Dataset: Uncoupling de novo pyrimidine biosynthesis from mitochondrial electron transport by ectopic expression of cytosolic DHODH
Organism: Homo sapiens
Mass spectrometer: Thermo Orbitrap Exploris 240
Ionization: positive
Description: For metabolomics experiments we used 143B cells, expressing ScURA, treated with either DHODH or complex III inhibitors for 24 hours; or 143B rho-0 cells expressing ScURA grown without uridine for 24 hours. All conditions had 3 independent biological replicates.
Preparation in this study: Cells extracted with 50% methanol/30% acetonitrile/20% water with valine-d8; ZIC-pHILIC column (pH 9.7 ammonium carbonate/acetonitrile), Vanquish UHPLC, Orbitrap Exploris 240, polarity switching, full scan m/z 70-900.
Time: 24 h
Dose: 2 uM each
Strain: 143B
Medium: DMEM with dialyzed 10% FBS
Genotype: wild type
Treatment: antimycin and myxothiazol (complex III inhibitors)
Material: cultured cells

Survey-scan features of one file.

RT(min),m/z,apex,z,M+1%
1.38,199.169,2.8e5,-,-
1.38,379.070,2.8e5,-,-
1.38,279.232,2.0e5,-,-
1.38,323.185,2.0e5,-,-
1.38,209.190,1.9e5,-,-
1.38,286.201,1.9e5,-,-
1.38,241.143,1.9e5,-,-
1.38,83.777,1.9e5,-,-
1.38,490.243,1.8e5,-,-
1.38,237.148,1.8e5,-,-
1.38,251.201,1.7e5,-,-
1.38,410.120,1.7e5,-,-
1.38,480.345,1.7e5,-,-
1.38,336.251,1.7e5,-,-
1.38,274.201,1.7e5,-,-
1.38,272.131,1.6e5,-,-
1.38,505.212,1.6e5,-,-
1.38,310.201,1.5e5,-,-
1.38,278.183,1.5e5,-,-
1.38,199.133,1.4e5,-,-
1.38,205.143,1.4e5,-,-
1.38,433.342,1.4e5,-,-
1.38,528.309,1.3e5,-,-
1.38,155.047,1.3e5,-,-
1.38,234.149,1.3e5,-,-
1.38,91.055,1.3e5,-,-
1.38,233.190,1.2e5,-,-
1.38,260.131,1.2e5,-,-
1.38,255.195,1.2e5,-,-
1.38,420.202,1.0e5,-,-
1.38,277.128,9.5e4,-,-
1.38,207.174,9.0e4,-,-
1.38,277.216,8.8e4,-,-
1.38,508.376,8.4e4,-,-
1.38,216.159,8.2e4,-,-
1.38,171.115,7.1e4,-,-
1.40,496.340,1.1e6,-,-
1.40,239.128,9.6e5,1,19
1.40,114.037,6.7e5,-,-
1.40,278.248,6.6e5,1,19
